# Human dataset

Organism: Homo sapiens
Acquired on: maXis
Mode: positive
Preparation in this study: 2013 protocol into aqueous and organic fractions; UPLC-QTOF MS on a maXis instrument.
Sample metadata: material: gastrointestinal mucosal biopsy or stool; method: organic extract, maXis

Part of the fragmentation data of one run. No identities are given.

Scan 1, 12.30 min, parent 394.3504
134.0985:139 135.1005:16 210.9366:7 252.1791:6 322.2539:16 323.2643:41 324.2693:15 337.2774:5 338.2869:5 394.3506:999

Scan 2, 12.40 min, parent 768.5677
104.1072:22 125.0004:32 146.9846:113 163.1520:31 164.0126:24 184.0770:999 185.0825:69 186.0824:22 563.5194:27 585.4949:48 586.4952:37 627.5437:168 628.5508:91 631.5160:26 709.4910:26 766.5835:73 768.5625:67

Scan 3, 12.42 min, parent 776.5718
97.1027:64 124.9986:48 135.0763:40 145.1009:42 146.9835:299 164.0114:77 184.0765:999 185.0784:147 186.0842:48 201.1698:55 292.3040:50 300.2936:61 310.3153:47 328.3266:40 385.2851:53 386.2910:41 387.2958:326 388.3023:145 390.2850:96 465.2458:92 502.3301:52 510.3025:44 575.5107:208 589.5296:64 590.5291:96 597.4955:227 721.4900:261 773.5344:53

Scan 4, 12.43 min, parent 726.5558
95.0881:60 109.1047:47 121.1033:33 123.1198:32 135.1192:44 137.1354:40 147.1217:38 161.1342:51 163.1511:32 263.2421:61 292.3048:57 305.2882:52 306.2837:50 337.2798:999 338.2840:223 339.2931:144 361.2790:98 363.2993:33 364.2681:37 388.2675:36 390.2838:224 391.2887:53 464.3219:34 585.5353:84 586.5372:57 587.5447:34 589.5294:130 680.4820:36

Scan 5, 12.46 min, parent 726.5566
95.0872:40 107.0881:36 109.1035:52 121.1028:28 133.1060:23 135.1196:37 147.1191:23 155.0144:30 164.0103:23 175.1532:23 184.0762:25 263.2412:44 279.2709:21 292.3056:55 305.2911:37 306.2861:39 337.2804:999 338.2834:252 339.2922:121 361.2821:47 363.2947:55 364.2702:25 390.2839:143 391.2860:37 550.5624:23 585.5323:94 586.5375:34 589.5284:56

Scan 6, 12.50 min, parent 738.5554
121.1026:161 123.1222:143 136.1266:132 146.9836:679 164.0105:156 184.0768:999 185.0815:179 203.1869:114 204.1899:123 269.2358:142 293.2881:138 330.2914:136 361.2786:970 362.2819:286 363.2829:122 378.2816:263 379.2823:152 389.3159:114 533.4977:110 535.5131:224 555.4908:152 557.5045:164 559.4766:182 679.4840:196 681.4988:290 683.5113:142 735.5723:114 738.5497:286

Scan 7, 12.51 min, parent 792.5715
109.1062:26 119.0880:22 125.0016:21 133.1019:33 146.9854:49 184.0774:999 185.0811:116 186.0838:37 201.1670:24 267.2729:24 341.3151:30 354.2822:35 385.2798:33 605.5674:31 606.5686:25 623.5060:21 651.5486:328 652.5508:158 653.5499:64 730.5071:24 788.6292:43 789.6392:52

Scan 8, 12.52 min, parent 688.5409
107.0850:148 109.1049:124 135.1190:247 149.1373:102 163.1517:109 165.1666:175 184.0779:401 252.2749:81 265.2601:81 266.2885:104 279.2712:175 280.2727:91 293.2874:90 299.2644:82 308.3043:156 311.2635:329 312.2717:84 313.2863:175 325.2799:999 326.2834:166 339.2938:761 340.3022:272 364.2709:177 438.3145:89 547.5176:212 548.5283:99 549.5293:76 551.5164:320

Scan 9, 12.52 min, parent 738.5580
95.0887:101 120.9684:92 129.0575:109 146.9849:252 164.0121:211 184.0774:489 185.0815:215 203.1858:94 204.1895:92 269.2363:123 280.3029:94 287.2444:139 293.2904:94 294.2885:90 295.2995:109 298.3189:106 330.2872:132 361.2809:999 362.2865:261 363.2916:165 378.2853:290 379.2873:113 535.5200:211 551.5115:98 597.5356:98 599.5116:114 601.5344:139 681.4982:318

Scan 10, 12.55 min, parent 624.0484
331.9607:31 351.9673:22 393.9811:33 413.9860:23 455.9965:32 476.0042:43 478.0003:54 540.0184:137 541.0220:22 558.0318:48 622.0450:999 624.0462:45

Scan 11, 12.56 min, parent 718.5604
95.0894:33 109.1048:38 121.1043:21 123.1204:24 125.0039:29 135.1201:28 137.1366:29 165.1693:22 184.0786:800 185.0829:72 237.2265:21 239.2429:66 240.2436:26 247.2465:35 265.2591:77 282.2864:23 308.3039:59 313.2823:29 339.2990:67 577.5339:999 578.5370:442 579.5398:105 580.5405:22

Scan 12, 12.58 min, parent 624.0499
331.9638:30 393.9810:34 413.9863:21 415.9839:29 455.9991:39 476.0076:35 478.0018:68 540.0201:144 558.0302:50 622.0468:999 624.0486:25

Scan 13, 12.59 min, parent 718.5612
95.0891:32 109.1055:38 121.1053:32 123.1209:23 184.0795:543 185.0834:44 239.2448:67 247.2502:22 265.2612:67 282.2875:28 308.3040:56 313.2822:31 339.2998:34 577.5363:999 578.5402:401 579.5428:104

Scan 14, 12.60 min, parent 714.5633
95.0895:27 109.1051:54 121.1057:32 123.1196:20 135.1204:21 151.1523:21 184.0789:330 239.2443:56 247.2502:21 265.2592:59 280.3053:23 282.2896:29 308.3033:40 313.2832:63 337.2840:140 338.2880:32 339.2979:28 378.2879:39 577.5356:999 577.6100:50 578.5385:34

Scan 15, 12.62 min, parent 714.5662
95.0899:21 121.1046:26 125.0038:26 135.1206:20 137.1381:36 184.0791:283 239.2428:65 247.2505:32 265.2607:82 280.3094:22 282.2862:25 293.2916:25 308.3046:56 313.2859:28 337.2850:209 338.2868:39 339.2990:54 378.2889:33 393.2537:24 577.5380:999 578.5432:49

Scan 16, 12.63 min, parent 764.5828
109.1084:33 119.0905:28 120.9707:22 137.1381:24 146.9876:73 151.1512:22 184.0797:999 185.0811:78 203.1858:56 239.2470:42 265.2560:42 267.2780:39 269.2319:23 280.2836:23 310.3219:23 341.3167:132 387.3009:60 563.5236:28 577.5367:229 578.5422:85 579.5370:24 585.4979:40 627.5538:324 705.5123:60 706.5085:26 709.4969:38 762.6516:22 764.5743:52

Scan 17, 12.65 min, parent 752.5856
97.1046:282 105.0754:268 107.0909:321 121.1025:258 125.0040:182 147.1219:265 155.0214:187 161.1365:243 175.1528:295 184.0800:999 185.0820:434 203.1822:218 266.2899:341 290.2678:189 337.2836:356 339.2968:223 359.2782:231 361.2882:199 363.3011:950 364.3086:658 387.2999:302 388.3032:277 388.3602:184 389.3186:452 390.2895:656 407.3147:201 611.5604:287 612.5732:255

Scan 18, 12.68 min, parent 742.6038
125.0031:21 164.0163:37 184.0812:999 185.0849:53 265.2629:65 308.3063:43 339.3041:52 603.5599:397 604.5623:127 605.5659:26 697.5079:22 742.6041:34

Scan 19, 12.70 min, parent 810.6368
104.1120:24 125.0104:36 146.9888:78 147.9907:35 148.9932:21 166.0696:24 168.0737:22 172.9796:25 184.0823:999 185.0857:144 208.0069:22 219.0800:22 267.2851:24 434.0199:21 504.3652:25 601.5488:46 602.5424:22 624.0704:25 624.5361:30 625.5430:31 627.5566:30 628.5793:33 628.6772:21 749.5432:29 755.5384:29 806.5952:35 807.5979:67 810.6371:137

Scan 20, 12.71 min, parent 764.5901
109.1089:92 119.0895:59 120.9707:100 131.0901:113 146.9893:245 164.0160:112 184.0822:999 185.0836:79 215.1902:74 239.2482:83 265.2602:77 267.2820:76 279.2806:98 330.2963:123 341.3205:456 387.3098:81 388.3110:66 577.5439:913 578.5460:375 579.5484:75 580.5590:59 625.5478:119 626.5351:57 627.5634:933 628.5632:111 705.5184:120 723.5378:91 764.5892:88

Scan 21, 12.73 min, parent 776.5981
119.0913:56 121.1106:51 125.0070:53 131.0926:50 133.1075:49 135.0891:67 143.0925:41 145.1058:73 149.1079:42 161.1371:66 169.1095:45 171.1246:59 173.1410:46 184.0836:839 185.0846:150 186.0892:43 199.1209:42 294.3333:83 307.3140:148 354.2960:55 385.2932:999 385.3525:42 386.2967:202 387.2953:66 392.3126:242 393.3131:60 773.6269:79 776.5944:50

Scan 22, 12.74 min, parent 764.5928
95.0920:97 109.1061:231 119.0930:81 120.9731:147 146.9896:163 164.0181:295 184.0831:936 269.2463:82 279.2871:80 310.3417:78 326.2820:82 341.3206:343 352.3017:130 559.5339:112 577.5464:999 578.5511:589 579.5570:169 581.5153:125 603.5640:251 604.5644:125 625.5496:240 626.5632:84 627.5643:580 705.5157:313 706.5225:145 723.5286:83 724.5385:89 764.5943:162

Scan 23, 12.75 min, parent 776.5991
108.0960:54 109.1085:93 119.0956:54 121.1080:169 135.1265:57 143.0927:56 145.1071:75 147.1247:49 155.0192:65 157.1098:48 161.1418:50 180.0505:49 184.0838:798 185.0864:226 213.1732:50 294.3277:99 307.3141:120 308.3125:101 385.2950:999 386.2978:479 387.3008:64 392.3144:202 466.3531:79 467.3642:55 635.5759:93 636.5781:59 773.6315:59 774.6324:62

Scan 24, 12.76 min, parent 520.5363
99.1244:76 121.1033:103 177.0385:125 184.0926:120 197.2047:72 211.2096:66 252.2801:158 253.2929:172 258.1755:94 264.2813:999 265.2856:241 266.2903:120 271.2601:108 275.2921:101 279.1346:72 282.2938:189 283.3003:280 329.2953:86 349.1847:86 405.3543:69 460.8593:110 475.3135:66 481.3434:116 501.3290:69 516.6708:74 517.4946:121 518.4933:77 520.5300:175

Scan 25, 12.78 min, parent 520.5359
107.0918:40 112.9924:33 135.1264:33 136.1311:25 142.1285:29 147.0884:27 161.0248:24 184.0817:28 215.0925:27 236.2496:54 247.2505:26 252.2829:90 263.8823:25 264.2820:999 265.2844:296 266.2911:47 266.7932:29 267.2870:31 280.2880:31 282.2955:241 282.3351:38 283.2931:29 322.2059:25 475.4302:27 502.5299:71 503.5298:25 517.4479:26 520.5286:33

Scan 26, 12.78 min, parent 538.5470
236.2489:21 252.2819:115 264.2828:999 265.2859:202 266.2874:23 282.2937:163 283.2969:41 520.5338:27

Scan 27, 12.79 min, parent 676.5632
97.1219:70 121.1098:80 133.0953:70 135.1294:98 149.1471:81 151.1566:103 153.1378:66 184.0871:91 243.2486:67 255.1754:67 257.2580:149 258.2648:109 265.1593:70 266.2975:180 275.2886:77 279.2802:119 280.2835:117 282.2964:65 299.2872:81 309.3469:72 313.2892:999 313.3510:66 314.2910:274 364.2776:231 389.1506:65 494.0427:70 535.5343:117 537.5488:76

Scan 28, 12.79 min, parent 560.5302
105.0181:51 186.2266:39 233.1981:55 247.2282:39 249.1559:42 257.2755:41 266.9848:54 269.3252:48 271.9610:44 289.2001:42 309.1390:45 326.3726:102 333.1697:59 333.2604:43 373.1892:43 391.2946:53 413.3979:55 414.7003:69 417.3235:50 514.3687:40 522.5837:41 523.5566:41 523.5930:46 540.5209:43 543.5939:42 557.6102:41 558.4272:43 560.5304:999

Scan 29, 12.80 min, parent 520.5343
184.0794:25 236.2478:32 248.2531:30 252.2815:143 253.2909:22 256.2750:45 264.2817:999 265.2839:318 282.2914:160 283.2983:36

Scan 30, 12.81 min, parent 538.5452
252.2805:102 253.2848:27 264.2818:999 265.2847:207 282.2931:146 283.2949:31 520.5325:27

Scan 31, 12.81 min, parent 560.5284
97.1096:50 116.1536:47 121.1092:83 181.0971:84 186.2269:107 212.1542:60 226.1389:65 227.1714:53 239.1323:56 282.1200:59 295.2096:60 308.3412:53 309.3438:89 352.3659:69 355.2487:76 394.2592:62 406.4334:54 465.2584:46 495.5083:79 501.4776:51 508.5355:46 512.3079:59 540.5272:69 543.5079:49 546.2642:47 557.5042:59 558.5267:54 560.5293:999

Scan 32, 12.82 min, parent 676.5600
91.0562:73 109.1075:59 132.0266:61 155.0156:84 163.1575:72 181.2036:61 208.8836:64 219.2228:62 225.0849:61 261.2719:134 266.2935:58 267.3007:101 279.2833:158 308.3446:64 309.3473:61 311.2732:83 313.2887:999 313.8914:61 314.2921:264 364.2776:159 365.2850:100 393.2674:68 394.2552:61 478.2016:62 535.5317:62 536.5321:69 537.5462:67 673.5629:72

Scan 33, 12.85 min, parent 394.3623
109.1097:96 119.0824:72 121.1127:120 134.1028:130 156.0002:74 159.1291:72 172.9735:75 179.0734:112 183.1539:97 184.0791:179 184.9354:109 186.0833:80 189.0097:89 199.0349:100 213.1180:69 214.0214:72 260.1948:75 264.2791:97 269.2079:90 280.1340:91 282.2349:81 294.2247:80 295.1836:87 304.2028:75 324.2820:94 335.0588:89 349.2524:81 394.3634:999

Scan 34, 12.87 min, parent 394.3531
106.0676:95 121.1058:90 131.0086:133 134.0991:260 135.1012:103 149.0185:118 150.0321:78 153.0025:98 157.0141:82 157.1038:83 159.0005:82 160.0650:103 174.9941:232 184.0811:145 187.0026:92 206.1365:100 226.9614:100 235.1220:82 239.8886:93 264.2764:187 283.2285:92 301.1843:77 304.0821:100 323.2656:133 337.3335:77 349.2390:92 392.3954:108 394.3531:999

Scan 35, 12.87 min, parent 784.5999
73.0364:47 104.1142:66 167.9741:53 184.0770:999 184.1334:37 185.0786:109 186.0416:54 208.0027:86 217.1311:56 337.1291:39 341.3210:96 473.1611:43 476.1779:47 496.3667:51 543.5856:39 550.3311:39 567.3080:59 577.5378:53 601.5145:44 602.5381:61 603.5494:105 697.4829:38 714.3513:67 722.5090:48 747.5129:45 754.5620:38 765.6046:67 784.5952:93

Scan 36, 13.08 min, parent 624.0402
331.9562:34 393.9742:31 413.9799:28 415.9741:29 455.9911:39 475.9957:26 477.9936:70 540.0115:134 558.0211:46 622.0352:999 624.0391:42

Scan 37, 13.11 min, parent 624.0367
331.9556:20 393.9739:42 413.9785:21 415.9744:31 455.9886:36 475.9971:49 477.9914:62 540.0087:151 541.0107:23 558.0178:48 622.0331:999 624.0353:21

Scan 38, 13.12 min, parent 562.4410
135.1153:75 159.1158:84 224.9738:72 243.9442:84 340.2881:81 344.2229:84 361.1509:88 389.2024:92 395.9449:92 414.3435:75 470.3986:147 471.3938:83 508.3521:77 508.4506:239 508.5135:79 515.5347:111 526.4627:359 526.5740:115 527.4543:248 528.3407:77 528.4687:75 559.3906:117 559.5170:999 559.6089:84 559.6505:83 560.4040:115 560.5237:794 560.5945:111

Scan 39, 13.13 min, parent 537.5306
94.0070:53 120.9362:45 137.1335:70 149.1550:45 154.1213:51 157.1790:59 196.0609:52 253.2013:75 253.2614:52 265.2672:48 281.2930:226 282.2761:999 283.2790:336 283.3240:56 284.2825:44 299.3048:378 300.3113:50 322.0755:66 334.2277:83 336.8019:90 359.2599:54 381.7939:90 426.7716:48 426.8021:69 471.8080:77 535.3122:231 535.5012:62 537.5349:99

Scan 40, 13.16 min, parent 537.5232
78.9602:60 100.9560:61 190.8717:77 217.1366:62 264.2605:51 273.7893:51 277.1577:59 281.2855:208 281.8300:71 282.2735:999 283.2772:314 299.2990:172 300.3039:72 309.3712:55 310.3054:66 318.7779:75 323.2210:66 336.7902:61 339.3302:62 381.7873:81 426.7845:59 463.4142:82 492.4873:52 512.3263:55 534.0305:75 534.3429:56 535.3159:150 537.5200:87

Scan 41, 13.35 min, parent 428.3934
102.0515:39 102.0957:61 135.1218:41 149.1032:43 179.0721:39 213.1713:53 215.0240:49 215.0444:68 219.1418:40 219.1830:47 229.1615:43 241.0812:41 249.0561:37 251.9887:41 258.1985:44 272.1321:37 312.3171:34 319.1266:36 327.0696:49 347.2327:36 355.2721:61 384.3292:39 402.9666:37 412.3660:42 425.2908:55 426.2947:53 426.4179:37 428.3944:999

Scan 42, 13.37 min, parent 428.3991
114.0950:35 135.1204:32 151.0303:36 153.0229:36 153.0696:27 162.9964:29 163.0827:56 165.0917:38 171.0313:32 184.0766:29 202.8696:36 244.1790:69 245.1958:63 255.2287:33 295.3702:32 314.2506:28 353.2166:30 355.2149:36 368.7875:39 379.8362:46 380.3986:27 383.1324:27 383.2335:36 398.3418:26 412.3767:42 425.8666:33 426.3780:36 428.3999:999

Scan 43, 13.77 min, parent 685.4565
272.2741:82 313.2747:75 375.2281:106 465.3637:92 498.2933:89 552.3506:77 554.3613:72 608.4310:87 647.8130:106 665.4694:48 665.6213:111 683.4413:130 683.5983:111 685.4542:999

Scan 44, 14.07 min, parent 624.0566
125.9989:27 126.0302:27 208.9781:31 245.9485:29 269.9483:28 271.1693:27 287.9595:39 311.9604:29 333.9533:34 334.9541:29 352.9639:26 372.9743:29 393.9832:90 395.9790:30 413.9879:49 415.9881:51 456.0048:66 457.9864:39 466.8347:28 476.0061:39 478.0079:118 478.0464:34 540.0225:167 542.0280:32 558.0359:78 621.4409:26 622.0506:999 624.0514:87

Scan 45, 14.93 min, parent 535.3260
45.9986:125 47.0193:91 149.1349:114 176.0683:100 184.0268:75 184.9826:71 262.8628:91 264.2763:137 297.1190:146 301.2137:80 302.2634:132 343.2239:91 365.1507:98 368.4322:121 369.2110:73 403.2718:114 407.2493:100 408.7952:78 409.2012:160 421.1776:78 425.0825:94 487.3433:100 493.3294:75 505.3846:84 516.3514:116 533.3331:73 533.4836:80 535.3268:999

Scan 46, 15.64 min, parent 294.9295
89.9199:64 99.1375:67 115.9611:536 116.9641:80 117.9569:999 119.9492:139 121.9512:69 133.9680:63 135.0707:77 149.0977:67 158.9587:223 162.0414:83 174.0575:99 177.0282:73 181.9788:67 185.9581:64 211.9416:126 213.9390:90 229.9467:133 231.9409:127 238.2557:67 247.9652:66 257.1700:73 257.8973:66 280.1337:77 292.1807:74 293.1774:141 293.2106:77

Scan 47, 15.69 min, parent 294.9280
115.9599:999 116.9376:72 116.9709:96 117.9556:361 118.9615:111 119.9496:236 120.0447:71 123.0755:74 127.9522:75 133.9737:111 158.9596:133 158.9939:138 159.0741:74 173.0777:80 192.9973:71 209.0928:69 211.9388:209 215.1519:90 225.9881:87 229.9460:212 231.9389:85 235.1267:117 252.9663:63 254.1152:80 264.1879:79 265.1063:82 279.1690:75 293.1628:80

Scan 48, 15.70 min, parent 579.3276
170.0549:94 202.0452:76 213.0082:109 214.0715:76 244.0768:106 273.1441:69 285.1388:148 303.8324:87 310.9276:77 317.1411:99 327.2090:133 331.1292:103 373.2184:74 374.2354:111 381.1461:69 407.2166:61 421.2665:74 441.3024:67 444.9888:62 447.2559:82 462.2096:82 507.4215:66 519.2386:62 537.8691:113 576.3586:86 576.4206:91 576.4588:62 579.3290:999

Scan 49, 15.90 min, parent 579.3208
170.9485:61 184.0651:61 211.1246:85 272.9768:67 310.0450:67 322.1340:47 326.8640:50 327.2148:90 328.2130:49 373.2046:82 373.2397:73 428.3986:52 442.0912:46 467.2737:63 478.8599:61 487.2652:64 500.2993:59 534.3055:55 562.1204:61 569.6196:59 577.3336:64 577.3884:61 577.4454:56 579.3212:999

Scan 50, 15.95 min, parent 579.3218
155.0264:108 158.9548:108 221.0665:80 231.0326:74 241.0332:85 266.9373:103 271.1299:116 280.0023:91 281.0377:122 291.1369:89 299.1547:99 328.2225:74 331.1206:82 343.1973:72 345.8833:87 373.1692:74 377.2157:80 409.1301:72 428.1378:68 443.1307:110 472.1484:82 481.2446:110 504.0122:103 533.3161:167 554.8467:70 577.2856:70 577.4146:70 579.3216:999

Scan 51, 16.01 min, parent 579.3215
109.0580:154 111.0347:157 176.0348:124 199.0472:124 216.9660:105 228.1204:117 231.0146:159 243.0743:117 246.0553:96 254.0798:110 281.1345:98 295.0913:103 322.2935:103 325.1187:124 327.2049:105 328.1327:96 343.2122:89 357.1903:96 373.2121:94 390.2321:117 398.2834:112 399.1367:105 426.1046:110 443.1267:101 470.2022:89 500.9915:89 576.3502:110 579.3192:999
